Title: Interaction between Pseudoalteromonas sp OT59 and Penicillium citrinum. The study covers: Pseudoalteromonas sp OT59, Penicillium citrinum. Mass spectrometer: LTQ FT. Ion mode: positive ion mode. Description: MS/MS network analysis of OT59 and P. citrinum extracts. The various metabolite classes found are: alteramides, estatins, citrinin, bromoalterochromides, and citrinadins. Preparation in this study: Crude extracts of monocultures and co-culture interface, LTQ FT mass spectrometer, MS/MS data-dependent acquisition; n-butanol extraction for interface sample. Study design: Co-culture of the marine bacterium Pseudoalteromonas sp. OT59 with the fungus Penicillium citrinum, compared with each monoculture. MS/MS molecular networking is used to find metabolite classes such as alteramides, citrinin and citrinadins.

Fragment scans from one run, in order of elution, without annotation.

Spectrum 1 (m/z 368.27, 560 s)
```
{255.1018, 20}
{308.6906, 187}
{310.8094, 397}
{312.1396, 22}
{324.1993, 21}
{326.1465, 26}
{327.0496, 25}
{332.1429, 37}
{336.3292, 999}
{338.1945, 23}
{350.1587, 53}
```

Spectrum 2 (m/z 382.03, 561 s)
```
{170.9087, 165}
{252.0267, 56}
{262.2265, 67}
{264.0411, 121}
{267.2207, 54}
{268.2269, 155}
{269.1842, 62}
{270.9474, 97}
{290.2393, 224}
{294.9382, 59}
{307.1870, 149}
{309.0097, 74}
{311.3504, 57}
{313.1610, 93}
{321.3287, 55}
{323.1776, 765}
{324.0045, 151}
{325.1512, 59}
{335.2831, 228}
{336.3080, 124}
{337.2538, 137}
{338.0963, 115}
{339.1354, 111}
{340.2479, 50}
{343.3439, 809}
{344.2418, 147}
{345.1501, 129}
{346.1245, 118}
{349.2036, 230}
{350.1990, 52}
{353.2340, 227}
{354.3664, 50}
{363.1948, 999}
{364.2654, 131}
{365.2127, 51}
{366.0141, 74}
```

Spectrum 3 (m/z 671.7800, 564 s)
```
{287.0189, 79}
{415.0641, 63}
{432.2499, 73}
{434.4258, 77}
{437.1194, 61}
{438.6670, 83}
{447.2834, 65}
{491.2935, 63}
{492.3806, 58}
{497.0930, 82}
{517.1741, 65}
{544.5450, 61}
{550.9077, 150}
{552.8312, 999}
{554.9154, 794}
{555.6256, 77}
{556.2647, 75}
{558.1449, 59}
{568.0986, 62}
{595.6616, 55}
{602.7477, 62}
{610.8875, 228}
{612.1168, 213}
{613.1477, 559}
{614.1669, 192}
{624.8625, 66}
{627.2911, 58}
{633.1724, 157}
{634.9888, 644}
{636.1616, 102}
{639.1935, 59}
{640.4998, 70}
{643.2336, 88}
{651.3913, 68}
{653.2311, 148}
{654.2560, 138}
```

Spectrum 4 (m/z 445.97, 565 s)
```
{249.0929, 70}
{266.7291, 67}
{271.1052, 120}
{273.1373, 95}
{289.3228, 66}
{314.1961, 119}
{323.3296, 90}
{325.2473, 82}
{327.1790, 253}
{328.0755, 111}
{329.3468, 426}
{332.3181, 85}
{339.3143, 87}
{363.3179, 323}
{371.2904, 293}
{373.2503, 86}
{377.1933, 109}
{377.9531, 72}
{381.2297, 68}
{385.2748, 279}
{387.1545, 426}
{388.1830, 182}
{389.2263, 131}
{399.2224, 136}
{401.3357, 213}
{402.2552, 91}
{404.2299, 70}
{407.2671, 487}
{409.1857, 999}
{413.2811, 277}
{416.8406, 103}
{417.7300, 97}
{418.4854, 94}
{427.1591, 918}
{428.2808, 293}
{430.3338, 70}
```

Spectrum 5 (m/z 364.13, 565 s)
```
{162.1073, 75}
{202.1524, 72}
{206.1592, 56}
{206.9758, 56}
{233.2259, 69}
{238.1194, 81}
{246.9687, 84}
{248.0880, 130}
{249.1139, 106}
{250.8941, 59}
{265.1149, 76}
{270.2487, 54}
{276.2458, 72}
{296.0005, 55}
{299.3169, 76}
{301.2878, 54}
{302.0647, 59}
{303.1271, 57}
{304.2472, 87}
{305.2778, 74}
{306.1568, 537}
{306.8026, 650}
{318.1684, 459}
{319.0891, 118}
{319.9998, 415}
{322.1131, 63}
{328.1354, 127}
{331.1601, 999}
{332.2422, 533}
{334.4153, 54}
{337.8397, 48}
{345.4173, 270}
{346.2438, 349}
{347.0894, 56}
{348.1571, 148}
{349.0337, 160}
```

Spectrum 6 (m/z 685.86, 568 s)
```
{372.8819, 75}
{376.3604, 94}
{449.2357, 67}
{451.1637, 162}
{491.2397, 92}
{503.5269, 127}
{504.5544, 205}
{521.4216, 122}
{522.4114, 774}
{523.4931, 70}
{557.2654, 99}
{558.3795, 175}
{560.2455, 124}
{565.0400, 97}
{566.8218, 447}
{567.9850, 94}
{568.9138, 809}
{570.0416, 255}
{598.4018, 200}
{603.4022, 83}
{616.4022, 78}
{617.1608, 69}
{625.0992, 110}
{626.6591, 340}
{627.2821, 510}
{628.2802, 256}
{635.3817, 526}
{639.3027, 108}
{641.3877, 74}
{647.0659, 105}
{649.1628, 530}
{650.6711, 70}
{653.5223, 999}
{666.7552, 121}
{667.5601, 228}
{676.2874, 86}
```

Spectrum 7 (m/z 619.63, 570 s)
```
{349.3502, 96}
{382.1276, 72}
{424.2919, 59}
{431.3235, 54}
{437.2302, 95}
{443.1196, 55}
{444.4673, 118}
{465.4453, 56}
{466.4044, 59}
{480.4008, 347}
{490.5584, 94}
{491.4174, 120}
{492.5384, 117}
{493.3839, 73}
{498.9904, 77}
{500.8818, 525}
{502.1284, 318}
{503.0585, 853}
{547.2892, 76}
{550.6537, 260}
{559.0469, 309}
{561.1324, 999}
{562.3013, 107}
{570.3273, 88}
{573.2239, 57}
{575.1478, 84}
{580.6002, 55}
{581.3779, 169}
{582.5302, 80}
{583.2783, 478}
{584.3042, 122}
{587.2538, 407}
{588.3914, 153}
{589.4987, 351}
{601.3121, 293}
{602.1708, 59}
```

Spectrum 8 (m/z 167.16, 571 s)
```
{56.9034, 306}
{70.0445, 102}
{77.9817, 54}
{81.0114, 94}
{94.9735, 255}
{96.0771, 68}
{98.0012, 309}
{101.1348, 77}
{107.1166, 152}
{108.9767, 69}
{116.9648, 254}
{120.1249, 86}
{121.0806, 839}
{122.9853, 551}
{125.0625, 70}
{125.9592, 43}
{129.0203, 421}
{131.0511, 190}
{132.1768, 44}
{134.8850, 217}
{139.9316, 151}
{141.0541, 272}
{146.9943, 42}
{149.0374, 999}
{150.1357, 121}
{152.0307, 185}
{157.0280, 58}
{160.8940, 58}
```

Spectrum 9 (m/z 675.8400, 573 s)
```
{227.1611, 20}
{438.8048, 30}
{440.9681, 29}
{443.1059, 44}
{444.0504, 29}
{459.3651, 27}
{463.0742, 26}
{548.6007, 53}
{554.7305, 31}
{556.2670, 31}
{557.1060, 105}
{558.4890, 160}
{559.4343, 195}
{560.4121, 999}
{603.5410, 27}
{606.6846, 56}
{615.2899, 51}
{616.2029, 43}
{617.0699, 209}
{618.1915, 133}
{631.2534, 43}
{636.9998, 40}
{637.8624, 23}
{639.0750, 180}
{640.0164, 47}
{657.1452, 67}
{658.5016, 61}
```

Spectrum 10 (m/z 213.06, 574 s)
```
{96.9009, 341}
{109.1290, 27}
{141.0623, 25}
{142.9756, 58}
{145.0372, 30}
{147.1590, 48}
{156.9406, 202}
{158.0459, 312}
{159.2087, 65}
{164.9618, 35}
{167.0871, 65}
{169.0491, 278}
{170.0433, 86}
{171.0470, 125}
{173.0024, 21}
{175.0761, 100}
{177.1374, 81}
{182.1245, 37}
{182.9738, 62}
{185.0221, 869}
{186.0999, 255}
{187.1054, 43}
{195.0883, 541}
{196.9201, 29}
{198.1774, 205}
{199.0165, 999}
```

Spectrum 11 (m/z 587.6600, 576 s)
```
{309.0489, 232}
{311.2930, 104}
{326.1722, 81}
{327.2564, 75}
{365.2329, 181}
{381.1714, 99}
{461.2769, 130}
{469.2451, 205}
{470.2661, 73}
{471.1126, 686}
{472.3201, 93}
{473.2760, 87}
{485.1094, 80}
{487.4826, 82}
{493.1321, 98}
{500.7819, 110}
{501.3966, 185}
{513.1215, 76}
{518.9298, 153}
{526.3610, 99}
{527.2164, 334}
{528.6133, 392}
{529.2808, 362}
{530.2546, 535}
{531.2474, 516}
{541.9801, 71}
{543.0703, 454}
{544.1602, 147}
{546.1538, 111}
{548.8472, 250}
{550.9050, 999}
{552.4528, 90}
{555.5187, 154}
{556.2606, 180}
{569.1719, 424}
{570.3901, 181}
```

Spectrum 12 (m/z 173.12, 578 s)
```
{62.9749, 37}
{69.9521, 95}
{86.9448, 38}
{90.9116, 42}
{95.1044, 69}
{104.0023, 26}
{105.0770, 112}
{107.0645, 87}
{108.9671, 26}
{113.0904, 77}
{115.9274, 54}
{117.0521, 180}
{119.1296, 63}
{127.0977, 52}
{129.1205, 55}
{130.1532, 162}
{131.0812, 594}
{132.0283, 80}
{135.0039, 49}
{136.0199, 44}
{136.9932, 66}
{141.1127, 26}
{145.0674, 999}
{146.1066, 123}
{152.9501, 23}
{154.9274, 199}
{156.1591, 479}
{158.1152, 231}
{159.0428, 174}
```

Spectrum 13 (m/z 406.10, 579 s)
```
{190.1724, 49}
{217.1598, 137}
{279.1694, 56}
{289.2711, 100}
{290.1923, 49}
{291.0915, 61}
{293.1479, 999}
{294.2134, 66}
{295.3284, 104}
{309.2295, 142}
{311.1076, 73}
{317.1020, 257}
{318.1539, 61}
{331.1109, 79}
{332.0370, 81}
{333.2434, 153}
{344.9401, 191}
{345.8822, 61}
{347.0288, 391}
{348.2000, 271}
{349.3578, 117}
{350.2261, 48}
{359.1970, 96}
{361.1584, 196}
{362.2919, 151}
{367.2608, 123}
{369.1537, 618}
{370.1467, 89}
{373.2524, 126}
{374.3568, 68}
{375.4644, 93}
{377.3615, 146}
{378.2224, 69}
{385.9966, 50}
{387.1873, 453}
{388.2823, 164}
```

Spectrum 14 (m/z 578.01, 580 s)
```
{207.1591, 290}
{295.0124, 589}
{296.1637, 303}
{309.2081, 324}
{310.2939, 135}
{341.2076, 155}
{415.2144, 128}
{431.3402, 389}
{432.3014, 963}
{433.2534, 434}
{446.5137, 130}
{449.3766, 169}
{450.5448, 178}
{451.3466, 315}
{457.2212, 225}
{459.0676, 557}
{460.9322, 576}
{461.9548, 213}
{495.3279, 124}
{509.1627, 161}
{517.0491, 401}
{519.1068, 835}
{520.2466, 520}
{521.3903, 724}
{522.3199, 257}
{531.3708, 144}
{533.2607, 295}
{534.3123, 305}
{536.5563, 139}
{539.1183, 177}
{541.1186, 795}
{542.2874, 204}
{545.3098, 132}
{559.2433, 999}
{560.1935, 488}
{563.6864, 191}
```

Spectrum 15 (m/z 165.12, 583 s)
```
{90.9791, 22}
{93.0703, 90}
{94.9878, 29}
{104.9384, 41}
{106.9223, 23}
{109.0502, 174}
{119.1194, 206}
{119.9996, 65}
{121.0791, 54}
{122.9238, 51}
{129.1088, 136}
{134.9015, 146}
{135.9154, 42}
{137.0274, 999}
{147.0787, 237}
{155.0196, 20}
```

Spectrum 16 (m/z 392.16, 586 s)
```
{114.0353, 43}
{190.1183, 34}
{217.0352, 39}
{264.9005, 39}
{276.3372, 38}
{278.2478, 54}
{290.2568, 30}
{294.1832, 32}
{295.2805, 49}
{304.3052, 29}
{317.3235, 237}
{319.0205, 114}
{323.3616, 67}
{331.2044, 119}
{332.2531, 79}
{333.2476, 194}
{334.1208, 31}
{335.0023, 46}
{336.1478, 34}
{347.3228, 40}
{348.1370, 37}
{349.0401, 45}
{350.1887, 43}
{353.2172, 241}
{355.2754, 999}
{356.2495, 206}
{358.2141, 38}
{359.2167, 58}
{360.3515, 61}
{361.3208, 81}
{363.2198, 58}
{364.2864, 201}
{373.2180, 303}
{374.1460, 160}
{375.1962, 183}
{377.3281, 66}
```

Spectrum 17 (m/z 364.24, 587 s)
```
{185.1696, 46}
{200.8676, 47}
{224.2649, 62}
{233.2495, 65}
{237.1318, 97}
{241.9223, 46}
{245.7900, 91}
{247.0722, 54}
{248.0087, 83}
{248.8801, 139}
{251.1520, 78}
{273.0771, 64}
{293.0135, 81}
{296.2870, 57}
{301.2661, 65}
{304.1339, 145}
{305.0570, 95}
{306.3067, 602}
{307.0126, 999}
{308.3372, 105}
{318.0849, 265}
{319.0383, 313}
{320.0488, 355}
{321.2683, 188}
{324.0839, 90}
{325.8044, 52}
{328.1704, 174}
{329.3085, 108}
{331.3084, 328}
{332.3127, 341}
{334.3598, 80}
{335.1050, 89}
{336.2271, 122}
{346.2556, 228}
{347.2186, 61}
{349.2492, 144}
```

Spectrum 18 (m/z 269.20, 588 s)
```
{80.9174, 68}
{120.9117, 29}
{136.0988, 178}
{137.1024, 223}
{146.1626, 31}
{174.9387, 40}
{185.0230, 36}
{189.0877, 30}
{190.9494, 31}
{195.0425, 34}
{197.0186, 51}
{200.8507, 553}
{204.9593, 67}
{208.9477, 302}
{210.9123, 159}
{212.1557, 34}
{213.1773, 111}
{215.2066, 30}
{223.1617, 55}
{224.1451, 37}
{225.2050, 79}
{226.1310, 50}
{227.0146, 58}
{229.1228, 33}
{233.0196, 35}
{233.7716, 38}
{239.0275, 103}
{240.7762, 754}
{241.9895, 42}
{249.1688, 64}
{251.0278, 388}
{252.9275, 999}
{254.0302, 459}
{254.9374, 98}
{258.9909, 29}
{260.8715, 86}
```

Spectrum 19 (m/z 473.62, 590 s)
```
{295.1917, 20}
{327.1098, 22}
{352.9014, 34}
{355.0472, 199}
{356.7346, 101}
{357.3732, 170}
{379.0789, 21}
{393.1081, 35}
{398.3251, 458}
{399.1113, 21}
{401.2621, 20}
{404.8539, 32}
{413.0892, 61}
{414.9124, 187}
{416.0193, 60}
{429.4721, 23}
{435.1949, 59}
{436.7423, 64}
{437.3685, 123}
{445.3270, 23}
{446.3633, 29}
{450.9340, 21}
{455.2710, 999}
{456.2672, 59}
```

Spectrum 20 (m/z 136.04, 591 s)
```
{67.0033, 63}
{77.8718, 78}
{79.9191, 33}
{80.9569, 80}
{90.9589, 465}
{93.9828, 141}
{94.9755, 36}
{108.0692, 385}
{109.0231, 96}
{118.0097, 449}
{119.0187, 999}
{121.0390, 210}
```

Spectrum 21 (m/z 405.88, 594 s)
```
{217.0961, 403}
{218.1288, 67}
{255.1550, 74}
{273.0576, 125}
{278.9500, 75}
{285.0446, 111}
{287.1187, 235}
{289.0406, 999}
{290.0237, 174}
{293.2736, 875}
{294.1710, 103}
{295.2077, 77}
{309.2266, 151}
{311.1948, 87}
{316.2441, 73}
{317.1517, 255}
{323.0855, 68}
{331.1222, 80}
{333.2620, 109}
{344.9913, 194}
{347.1129, 654}
{348.2553, 387}
{349.3245, 191}
{357.2245, 77}
{359.3255, 123}
{361.1607, 188}
{362.2311, 157}
{367.2602, 166}
{368.0608, 76}
{369.0684, 423}
{370.1530, 82}
{373.3053, 110}
{375.1722, 91}
{376.9412, 206}
{387.1257, 581}
{388.3072, 265}
```

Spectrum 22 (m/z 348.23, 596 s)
```
{158.0745, 90}
{160.1575, 56}
{223.1821, 61}
{224.0912, 51}
{231.0390, 384}
{232.8853, 152}
{234.1021, 51}
{235.2230, 45}
{249.1947, 71}
{253.0868, 82}
{254.2525, 65}
{256.1669, 89}
{260.9877, 53}
{267.9681, 46}
{273.0585, 56}
{280.3011, 43}
{290.0713, 472}
{290.9225, 999}
{292.1126, 299}
{302.1393, 124}
{303.1904, 44}
{304.0660, 193}
{305.1955, 53}
{306.3094, 59}
{310.2444, 179}
{311.2769, 63}
{312.1397, 282}
{313.1356, 45}
{316.0804, 379}
{317.8549, 68}
{319.2052, 76}
{320.1606, 181}
{328.0811, 121}
{329.8349, 326}
{331.2337, 79}
{333.2859, 58}
```

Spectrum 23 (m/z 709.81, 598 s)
```
{428.4642, 257}
{446.4595, 382}
{472.7114, 193}
{498.4567, 156}
{534.6205, 127}
{588.6005, 284}
{589.6055, 235}
{590.6768, 999}
{592.4775, 953}
{593.2849, 348}
{603.5686, 206}
{619.5084, 118}
{628.5708, 191}
{633.3754, 137}
{635.8785, 157}
{640.7960, 135}
{647.3354, 120}
{648.5327, 270}
{649.7584, 228}
{650.4111, 989}
{651.3553, 578}
{652.3358, 131}
{663.4020, 615}
{664.3987, 280}
{665.3467, 632}
{666.3554, 124}
{670.4236, 143}
{671.3444, 177}
{672.4611, 716}
{673.4215, 528}
{677.5923, 117}
{678.4737, 177}
{679.5002, 139}
{681.5275, 164}
{690.5475, 730}
{691.5132, 523}
```

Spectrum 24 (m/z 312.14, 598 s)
```
{110.1060, 32}
{176.1340, 37}
{177.1700, 41}
{185.1609, 50}
{199.1290, 29}
{206.0192, 28}
{213.1367, 31}
{215.1384, 31}
{222.1571, 31}
{228.0958, 40}
{238.1618, 52}
{242.1604, 32}
{249.7599, 32}
{251.9993, 77}
{253.1336, 84}
{254.0052, 254}
{254.8580, 266}
{256.1526, 158}
{260.8760, 36}
{265.1986, 176}
{266.2219, 102}
{267.1543, 37}
{268.0239, 137}
{269.9146, 85}
{273.0316, 27}
{273.9720, 73}
{276.1750, 85}
{276.9363, 45}
{280.2581, 177}
{282.2521, 91}
{284.0699, 122}
{293.1968, 405}
{294.0984, 999}
{295.2147, 146}
{297.1222, 102}
{302.8319, 26}
```

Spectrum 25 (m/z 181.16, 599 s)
```
{95.1065, 57}
{96.9927, 31}
{104.9238, 30}
{106.8946, 22}
{109.0302, 23}
{111.0472, 32}
{121.0572, 71}
{122.1155, 58}
{123.0449, 84}
{124.9612, 155}
{127.0454, 58}
{135.1331, 80}
{137.0627, 102}
{138.0851, 76}
{138.9638, 108}
{143.1370, 106}
{145.0266, 441}
{146.0121, 39}
{147.0857, 24}
{149.1616, 34}
{149.8149, 47}
{151.1762, 52}
{152.9796, 418}
{154.0912, 68}
{159.0594, 45}
{163.0567, 999}
{163.9374, 62}
{167.0966, 36}
```

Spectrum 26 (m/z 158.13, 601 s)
```
{54.9829, 21}
{69.9659, 92}
{83.9303, 41}
{88.9424, 26}
{102.0324, 273}
{103.0369, 25}
{111.9884, 523}
{113.0193, 37}
{114.9415, 161}
{116.0683, 92}
{129.9386, 999}
{131.0499, 229}
{140.1112, 27}
{141.0990, 54}
```

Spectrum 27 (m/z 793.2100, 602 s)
```
{317.3349, 42}
{434.3542, 29}
{461.2895, 34}
{510.3038, 35}
{512.4480, 141}
{548.5329, 50}
{556.7147, 63}
{558.7521, 84}
{612.6080, 96}
{614.5132, 38}
{618.7710, 42}
{630.6711, 63}
{633.0181, 34}
{664.4514, 79}
{666.4314, 334}
{672.4269, 145}
{673.9908, 66}
{674.6519, 445}
{676.4097, 999}
{677.2006, 125}
{718.8918, 42}
{721.1797, 39}
{724.4501, 759}
{732.5050, 134}
{734.0052, 198}
{734.6410, 290}
{735.5157, 54}
{748.3455, 56}
{749.5734, 81}
{754.0551, 28}
{756.2195, 78}
{757.2754, 77}
{762.3127, 31}
{765.4833, 28}
{774.4128, 243}
{775.5760, 163}
```

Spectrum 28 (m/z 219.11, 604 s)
```
{90.9457, 28}
{100.9653, 28}
{133.0613, 54}
{137.0600, 79}
{149.0914, 40}
{150.1605, 55}
{151.0459, 85}
{154.9463, 37}
{156.9174, 205}
{159.0313, 266}
{160.1270, 41}
{161.0232, 58}
{163.0432, 90}
{163.9189, 26}
{170.9096, 74}
{171.8562, 50}
{172.9970, 104}
{176.1674, 201}
{177.1433, 233}
{178.0437, 60}
{181.1196, 89}
{183.1664, 34}
{187.1809, 40}
{187.9044, 56}
{189.1320, 56}
{190.9763, 999}
{191.7866, 100}
{200.1404, 139}
{201.1300, 533}
{202.1850, 179}
{203.0811, 164}
{204.1159, 699}
{207.1020, 35}
{209.8500, 47}
{210.9224, 252}
{215.0649, 90}
```
